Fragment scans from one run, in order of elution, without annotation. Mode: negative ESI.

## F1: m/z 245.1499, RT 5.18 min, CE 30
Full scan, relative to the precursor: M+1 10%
**S > 50 %** 166.9823 / 74.0252

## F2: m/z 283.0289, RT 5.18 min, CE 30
**S > 50 %** 186.9878 / 59.0144
**M 10–50 %** 61.9921 / 120.9750
**W ≤ 10 %** 42.9975

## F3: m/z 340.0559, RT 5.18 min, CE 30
**S > 50 %** 248.9799
**M 10–50 %** 226.3802

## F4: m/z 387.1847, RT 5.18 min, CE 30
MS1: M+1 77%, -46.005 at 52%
**S > 50 %** 357.1667
**M 10–50 %** 283.1816 / 59.0138

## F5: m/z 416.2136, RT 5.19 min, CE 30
**S > 50 %** 198.0970 / 197.0808
**M 10–50 %** 237.0832 / 372.1995 / 238.0845
**W ≤ 10 %** 113.0153

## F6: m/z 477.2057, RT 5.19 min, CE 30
**S > 50 %** 415.1925 / 373.1884 / 260.1389 / 433.2150
**M 10–50 %** 402.1969

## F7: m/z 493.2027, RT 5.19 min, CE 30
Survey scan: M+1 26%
**S > 50 %** 493.1965 / 463.1896 / 475.1933
**M 10–50 %** 463.2036

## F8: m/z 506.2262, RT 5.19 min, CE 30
**S > 50 %** 506.2301
**M 10–50 %** 506.1859

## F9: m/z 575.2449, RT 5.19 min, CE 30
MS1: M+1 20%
**S > 50 %** 575.2808

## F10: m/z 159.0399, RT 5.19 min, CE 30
**S > 50 %** 59.0152
**M 10–50 %** 58.0318

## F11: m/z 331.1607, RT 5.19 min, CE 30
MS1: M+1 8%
**S > 50 %** 61.9885
**M 10–50 %** 73.0400

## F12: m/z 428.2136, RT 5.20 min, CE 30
**S > 50 %** 134.0479

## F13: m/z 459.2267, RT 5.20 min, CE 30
**S > 50 %** 459.2279
**M 10–50 %** 415.2211

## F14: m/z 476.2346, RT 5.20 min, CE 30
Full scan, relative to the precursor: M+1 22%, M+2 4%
**S > 50 %** 402.1964 / 372.1796
**M 10–50 %** 432.2143 / 384.1891 / 375.1931 / 446.2107
**W ≤ 10 %** 384.1769 / 142.0638

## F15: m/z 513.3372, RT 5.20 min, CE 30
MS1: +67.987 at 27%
**S > 50 %** 469.2211

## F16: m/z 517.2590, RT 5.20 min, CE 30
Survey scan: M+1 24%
**S > 50 %** 517.2789 / 517.2518

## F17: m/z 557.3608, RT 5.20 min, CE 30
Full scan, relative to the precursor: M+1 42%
**S > 50 %** 513.3418
**W ≤ 10 %** 513.3193

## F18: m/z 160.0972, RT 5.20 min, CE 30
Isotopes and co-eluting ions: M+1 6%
**S > 50 %** 59.0163

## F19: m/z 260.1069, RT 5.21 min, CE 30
**S > 50 %** 141.0695 / 58.0296

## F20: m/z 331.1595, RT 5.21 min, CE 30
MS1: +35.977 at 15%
**S > 50 %** 248.9774 / 145.0617

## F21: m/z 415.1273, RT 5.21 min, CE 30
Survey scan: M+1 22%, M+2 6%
**S > 50 %** 197.0855
**M 10–50 %** 113.0174 / 237.0780
**W ≤ 10 %** 139.0345 / 241.0747 / 126.0269 / 223.0612 / 355.1155 / 415.1267 / 235.0653

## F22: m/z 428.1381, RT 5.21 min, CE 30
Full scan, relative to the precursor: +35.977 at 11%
**S > 50 %** 134.0487
**M 10–50 %** 130.0634

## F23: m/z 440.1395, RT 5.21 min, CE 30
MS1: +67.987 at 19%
**S > 50 %** 72.9923

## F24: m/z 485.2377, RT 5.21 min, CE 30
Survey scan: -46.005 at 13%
**S > 50 %** 485.2377
**M 10–50 %** 144.0755
**W ≤ 10 %** 300.1654

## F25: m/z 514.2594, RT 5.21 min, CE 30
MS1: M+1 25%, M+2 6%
**S > 50 %** 514.2626
**W ≤ 10 %** 386.1913 / 272.1294

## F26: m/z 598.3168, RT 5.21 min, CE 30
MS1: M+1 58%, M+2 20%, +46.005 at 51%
**S > 50 %** 554.2885 / 300.1643
**M 10–50 %** 114.0545

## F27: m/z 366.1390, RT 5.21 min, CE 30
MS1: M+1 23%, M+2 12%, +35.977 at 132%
**S > 50 %** 142.0496
**M 10–50 %** 58.0307

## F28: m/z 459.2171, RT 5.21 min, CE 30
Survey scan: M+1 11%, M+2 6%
**S > 50 %** 459.2146
**M 10–50 %** 429.1908
**W ≤ 10 %** 141.0670

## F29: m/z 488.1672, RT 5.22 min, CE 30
**S > 50 %** 134.0464
**W ≤ 10 %** 143.0457

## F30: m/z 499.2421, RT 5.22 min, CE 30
**S > 50 %** 499.2388
**M 10–50 %** 499.3281

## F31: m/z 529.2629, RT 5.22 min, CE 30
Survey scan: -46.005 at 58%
**S > 50 %** 499.2565 / 485.2289 / 485.3342

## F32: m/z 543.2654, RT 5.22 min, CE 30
**S > 50 %** 499.3234
**M 10–50 %** 543.2690 / 525.2613 / 499.2168 / 499.2388

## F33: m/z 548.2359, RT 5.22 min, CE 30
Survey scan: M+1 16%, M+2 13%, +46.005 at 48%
**S > 50 %** 485.2472
**M 10–50 %** 61.9911

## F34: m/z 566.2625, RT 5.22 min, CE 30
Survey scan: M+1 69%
**S > 50 %** 534.2309 / 534.2101
**M 10–50 %** 566.2541 / 327.1286

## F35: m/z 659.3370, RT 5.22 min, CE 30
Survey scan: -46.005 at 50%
**S > 50 %** 659.3408
**W ≤ 10 %** 641.3422

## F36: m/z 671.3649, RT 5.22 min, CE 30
**S > 50 %** 671.3745
**M 10–50 %** 627.3441

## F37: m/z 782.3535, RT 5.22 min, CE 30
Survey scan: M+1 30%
**S > 50 %** 782.3535
**M 10–50 %** 764.3320 / 694.3047 / 415.1252
**W ≤ 10 %** 694.3566 / 722.3082

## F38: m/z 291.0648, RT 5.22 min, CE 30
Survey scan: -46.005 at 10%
**S > 50 %** 242.8586 / 72.9946
**M 10–50 %** 240.9098 / 240.2840

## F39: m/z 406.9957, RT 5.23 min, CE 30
**S > 50 %** 406.9971
**M 10–50 %** 388.9735

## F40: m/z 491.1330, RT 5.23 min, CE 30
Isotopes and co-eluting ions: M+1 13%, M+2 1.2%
**S > 50 %** 61.9883
**W ≤ 10 %** 253.1007 / 428.2800

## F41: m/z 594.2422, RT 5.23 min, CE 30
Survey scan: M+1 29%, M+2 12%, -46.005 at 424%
**S > 50 %** 594.2492
**M 10–50 %** 564.2491 / 550.2107

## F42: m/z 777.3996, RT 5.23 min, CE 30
**S > 50 %** 733.3840
**M 10–50 %** 733.4315

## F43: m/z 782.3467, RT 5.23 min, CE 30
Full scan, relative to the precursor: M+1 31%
**S > 50 %** 782.3492
**M 10–50 %** 694.3327 / 764.3450 / 415.1254 / 722.3572
**W ≤ 10 %** 694.3619 / 694.3061

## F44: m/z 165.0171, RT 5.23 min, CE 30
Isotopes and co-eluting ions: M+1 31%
**S > 50 %** 77.0392
**M 10–50 %** 74.9922 / 59.0137

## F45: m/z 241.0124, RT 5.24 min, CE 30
**S > 50 %** 114.9754 / 78.9613
**M 10–50 %** 120.9669 / 61.9888 / 158.9608 / 99.9505
**W ≤ 10 %** 59.0157

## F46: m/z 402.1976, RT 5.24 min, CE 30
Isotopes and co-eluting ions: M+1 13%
**S > 50 %** 358.1692 / 142.0522 / 358.1871 / 341.1464 / 372.1902 / 59.0147
**M 10–50 %** 158.9617 / 61.9880 / 243.1410 / 144.0747

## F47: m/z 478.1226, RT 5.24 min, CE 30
**S > 50 %** 415.1239 / 61.9899

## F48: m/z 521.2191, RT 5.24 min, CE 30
**S > 50 %** 485.2502
**M 10–50 %** 357.1812
**W ≤ 10 %** 59.0140

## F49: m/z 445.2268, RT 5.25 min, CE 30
**S > 50 %** 96.0086 / 297.0947

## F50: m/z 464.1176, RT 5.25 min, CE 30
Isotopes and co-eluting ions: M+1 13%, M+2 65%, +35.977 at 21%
**S > 50 %** 134.0447

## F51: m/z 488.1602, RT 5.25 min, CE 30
**S > 50 %** 134.0473
**M 10–50 %** 428.1461
**W ≤ 10 %** 444.2354

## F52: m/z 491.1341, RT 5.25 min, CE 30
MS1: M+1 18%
**S > 50 %** 61.9887
**W ≤ 10 %** 59.0112

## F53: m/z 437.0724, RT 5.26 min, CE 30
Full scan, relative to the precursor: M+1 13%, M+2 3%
**S > 50 %** 145.0141 / 99.0080 / 112.9905
**M 10–50 %** 231.0360 / 323.3449 / 322.3757 / 324.3222 / 323.0212 / 142.9960 / 322.7043 / 111.0070 / 321.0930 / 320.3654 / 419.0679

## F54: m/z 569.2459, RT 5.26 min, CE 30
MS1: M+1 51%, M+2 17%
**S > 50 %** 569.2520
**W ≤ 10 %** 569.4205

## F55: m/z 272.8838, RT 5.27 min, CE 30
**S > 50 %** 116.9301
**M 10–50 %** 172.9597

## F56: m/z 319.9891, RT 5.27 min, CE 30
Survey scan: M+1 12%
**S > 50 %** 200.0620 / 140.0315 / 225.9758
**M 10–50 %** 112.0446 / 61.9931 / 59.0141 / 285.9963

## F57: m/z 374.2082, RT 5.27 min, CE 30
**S > 50 %** 344.1919 / 258.1791 / 252.1350 / 144.1140 / 183.1526
**M 10–50 %** 166.0630 / 61.9893 / 139.0416 / 269.1613 / 270.1741
**W ≤ 10 %** 130.0833 / 59.0139

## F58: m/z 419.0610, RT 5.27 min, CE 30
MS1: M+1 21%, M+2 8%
**S > 50 %** 145.0135 / 359.0374
**M 10–50 %** 112.9901 / 84.9911
**W ≤ 10 %** 41.0050 / 141.0135 / 59.0129

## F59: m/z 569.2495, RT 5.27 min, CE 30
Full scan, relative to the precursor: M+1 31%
**S > 50 %** 569.2504
**W ≤ 10 %** 281.1344 / 264.1031 / 87.0098

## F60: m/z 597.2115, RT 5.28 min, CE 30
**S > 50 %** 244.0822

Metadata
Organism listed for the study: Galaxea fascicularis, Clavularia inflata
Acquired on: ABI Sciex 6600 TripleTOF
Treatment: control (27 °C)
Time: 72 h
Method: HILIC, negative mode
Material: whole coral holobiont
Study: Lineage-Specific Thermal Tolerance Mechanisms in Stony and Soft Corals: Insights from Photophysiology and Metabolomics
